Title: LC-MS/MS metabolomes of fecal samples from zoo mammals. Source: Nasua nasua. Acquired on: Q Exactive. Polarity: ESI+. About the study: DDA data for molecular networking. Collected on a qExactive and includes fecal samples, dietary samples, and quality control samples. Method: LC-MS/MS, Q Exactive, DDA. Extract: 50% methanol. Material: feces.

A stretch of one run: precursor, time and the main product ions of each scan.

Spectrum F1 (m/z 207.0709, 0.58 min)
#mass | Rel. Int.
62.9819 | 100
80.9478 | 65
90.9765 | 6
132.0033 | 6
189.0607 | 25
207.0706 | 10

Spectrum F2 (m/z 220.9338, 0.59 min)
#mass | Rel. Int.
62.9819 | 15
82.9448 | 100
86.9930 | 7
90.9767 | 27
91.9802 | 6
92.9809 | 6
159.0504 | 28
160.0542 | 60
161.0555 | 5
177.0607 | 11
178.0647 | 32
179.0657 | 6
203.0520 | 9

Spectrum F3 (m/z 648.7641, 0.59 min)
#mass | Rel. Int.
80.9478 | 53
82.9448 | 38
90.9766 | 23
96.9217 | 100
98.9188 | 22
106.9505 | 7
112.8956 | 61
114.8931 | 45
122.9246 | 8
158.9638 | 10
198.8621 | 23
200.8590 | 20
206.8935 | 20
208.8909 | 42
210.8875 | 11
212.8388 | 8
216.9225 | 40
218.9196 | 30
219.0829 | 8
222.8676 | 19
226.9512 | 7
232.8962 | 16
256.8214 | 9
258.8174 | 22
260.8154 | 9
266.8495 | 15
268.8451 | 11
270.7972 | 14

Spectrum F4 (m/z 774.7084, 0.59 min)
#mass | Rel. Int.
80.9478 | 49
82.9448 | 27
90.9765 | 27
96.9217 | 97
98.9189 | 26
106.9505 | 7
112.8956 | 100
114.8930 | 47
158.9641 | 9
198.8623 | 14
206.8935 | 20
208.8907 | 26
210.8879 | 7
212.8388 | 7
216.9224 | 44
218.9193 | 28
219.0826 | 9
222.8676 | 16
226.9507 | 9
232.8967 | 21
234.8940 | 8
256.8208 | 16
258.8175 | 19
264.8515 | 10
266.8492 | 21
268.8467 | 15
270.7969 | 19
280.8262 | 8

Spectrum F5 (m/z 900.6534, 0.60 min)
#mass | Rel. Int.
64.9696 | 5
80.9479 | 60
82.9448 | 23
96.9217 | 41
98.9189 | 8
112.8957 | 100
114.8930 | 49
116.8907 | 7
138.9065 | 5
140.9034 | 8
196.8650 | 32
198.8621 | 38
200.8582 | 6
254.8231 | 44
256.8202 | 86
258.8173 | 40
272.7961 | 7
288.7691 | 6
312.7815 | 18
314.7786 | 24
316.7755 | 10
372.7385 | 20
374.7354 | 23
430.6946 | 7
432.6900 | 7
709.6064 | 5
744.1326 | 6
772.5345 | 5

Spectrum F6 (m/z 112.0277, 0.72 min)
#mass | Rel. Int.
56.9651 | 17
57.0338 | 6
75.0096 | 16
84.0149 | 100
90.0149 | 7
93.0202 | 79
95.0240 | 4

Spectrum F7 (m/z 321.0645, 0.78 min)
#mass | Rel. Int.
149.0123 | 5
199.0078 | 13
211.0079 | 14
228.0220 | 6
228.9679 | 25
229.0184 | 100
246.9789 | 44

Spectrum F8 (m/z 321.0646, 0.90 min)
#mass | Rel. Int.
149.0123 | 4
172.9921 | 4
199.0080 | 16
211.0079 | 14
228.0223 | 5
228.9682 | 24
229.0184 | 100
246.9791 | 39

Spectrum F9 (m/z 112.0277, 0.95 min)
#mass | Rel. Int.
56.9651 | 16
57.0338 | 4
75.0097 | 17
84.0150 | 100
90.0149 | 7
93.0202 | 80
99.0201 | 5

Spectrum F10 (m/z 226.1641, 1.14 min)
#mass | Rel. Int.
81.0700 | 5
83.0855 | 5
152.9864 | 29
164.9841 | 22
166.9377 | 8
170.9969 | 18
179.0022 | 8
184.9475 | 100
197.0123 | 56
203.9942 | 4
207.0551 | 24
208.0586 | 9
209.0126 | 20
223.0760 | 30

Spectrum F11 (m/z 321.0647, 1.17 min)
#mass | Rel. Int.
149.0121 | 7
154.9815 | 4
191.0224 | 6
199.0076 | 14
211.0074 | 13
228.9680 | 35
229.0183 | 100
246.9787 | 48

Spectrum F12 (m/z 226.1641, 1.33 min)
#mass | Rel. Int.
66.0590 | 4
95.0854 | 6
105.0335 | 7
109.1013 | 5
152.9866 | 9
161.9292 | 6
164.9845 | 25
165.0554 | 6
166.0575 | 7
170.9966 | 6
179.0019 | 7
184.9478 | 100
197.0123 | 39
207.0551 | 28
209.0120 | 7
223.0746 | 43

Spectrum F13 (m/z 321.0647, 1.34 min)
#mass | Rel. Int.
199.0085 | 13
202.9999 | 8
211.0078 | 15
221.0104 | 57
228.0229 | 8
228.9678 | 29
229.0182 | 100
246.9790 | 53
247.0758 | 9

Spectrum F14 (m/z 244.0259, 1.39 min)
#mass | Rel. Int.
164.9843 | 11
203.0000 | 13
221.0105 | 100

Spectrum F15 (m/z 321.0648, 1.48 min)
#mass | Rel. Int.
164.9848 | 4
184.0288 | 4
191.0224 | 4
199.0076 | 14
202.0385 | 8
203.0001 | 15
203.0768 | 4
211.0077 | 13
221.0103 | 100
221.0867 | 28
228.9685 | 24
229.0183 | 93
246.9793 | 40

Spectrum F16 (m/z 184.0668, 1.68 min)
#mass | Rel. Int.
72.9371 | 9
110.0305 | 5
112.0281 | 6
113.9636 | 46
119.0358 | 100
127.0221 | 8
128.0410 | 19
131.9742 | 15
141.9585 | 15
147.0488 | 12
159.9690 | 10

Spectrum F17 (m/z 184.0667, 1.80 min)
#mass | Rel. Int.
71.0492 | 5
72.9371 | 9
90.9478 | 4
103.0228 | 4
110.0304 | 4
112.0280 | 11
113.9637 | 48
119.0359 | 60
127.0221 | 10
128.0412 | 11
131.9742 | 17
141.9586 | 16
147.0488 | 7
148.0392 | 11
159.9691 | 13
166.0498 | 100

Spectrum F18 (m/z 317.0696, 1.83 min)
#mass | Rel. Int.
187.0081 | 9
219.0541 | 12
225.0233 | 7
237.0643 | 11
242.0378 | 5
243.0340 | 100
269.0493 | 9
317.0707 | 38

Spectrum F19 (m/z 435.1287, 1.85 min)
#mass | Rel. Int.
219.0537 | 88
237.0643 | 100
255.0304 | 88
260.0803 | 4
399.1539 | 8

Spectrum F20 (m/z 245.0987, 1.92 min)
#mass | Rel. Int.
86.0600 | 1
86.0963 | 15
132.0654 | 26
245.0993 | 100

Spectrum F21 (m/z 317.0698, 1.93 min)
#mass | Rel. Int.
187.0081 | 8
219.0539 | 12
225.0227 | 7
237.0644 | 12
242.0377 | 5
243.0341 | 100
269.0497 | 7
317.0707 | 35

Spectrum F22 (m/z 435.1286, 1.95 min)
#mass | Rel. Int.
219.0537 | 100
237.0642 | 93
255.0300 | 80
399.1541 | 8

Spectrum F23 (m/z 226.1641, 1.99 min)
#mass | Rel. Int.
72.9754 | 5
94.0727 | 5
95.0855 | 6
105.0333 | 9
112.1189 | 6
143.9189 | 33
152.9854 | 10
161.9297 | 7
164.9847 | 10
166.0581 | 10
166.9859 | 7
170.9980 | 8
184.9485 | 100
190.9888 | 6
197.0121 | 14
206.9668 | 6
207.0554 | 13
209.0124 | 7
223.0752 | 9

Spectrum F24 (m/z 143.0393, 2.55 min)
#mass | Rel. Int.
79.0178 | 14
88.0230 | 10
97.0075 | 13
102.0129 | 7
120.0235 | 100

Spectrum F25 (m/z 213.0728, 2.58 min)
#mass | Rel. Int.
56.9651 | 5
70.0652 | 4
112.9909 | 13
130.9582 | 5
131.0015 | 50
131.9297 | 33
148.9682 | 8
149.0121 | 98
149.9403 | 60
167.0227 | 22
172.0282 | 6
172.9561 | 5
213.0731 | 100

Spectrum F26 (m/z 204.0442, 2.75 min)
#mass | Rel. Int.
81.0004 | 4
121.9578 | 9
133.0074 | 6
139.9819 | 5
145.0075 | 32
145.0651 | 4
151.0181 | 9
162.0308 | 4
163.0178 | 100
181.0285 | 46

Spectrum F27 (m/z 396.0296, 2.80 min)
#mass | Rel. Int.
86.0964 | 9
101.0709 | 5
187.1440 | 36
318.9834 | 7
327.0094 | 23
336.9934 | 83
355.0039 | 100
368.0122 | 7
373.0148 | 80
378.0204 | 4
396.0312 | 6

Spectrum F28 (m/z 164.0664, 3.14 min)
#mass | Rel. Int.
82.0137 | 18
100.0242 | 100
105.0334 | 13
115.0865 | 25
118.0348 | 29
121.9578 | 12
123.0400 | 11
123.9547 | 9
131.0014 | 5
149.0120 | 12

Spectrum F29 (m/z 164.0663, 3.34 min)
#mass | Rel. Int.
82.0137 | 20
100.0242 | 100
105.0334 | 13
115.0866 | 21
118.0348 | 34
121.9578 | 13
123.0401 | 13
123.9547 | 9
139.9820 | 4
141.0508 | 6
149.0121 | 10

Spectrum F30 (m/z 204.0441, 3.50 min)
#mass | Rel. Int.
81.0005 | 4
121.9578 | 23
133.0073 | 6
139.9818 | 6
145.0075 | 37
151.0181 | 8
163.0178 | 100
181.0285 | 49
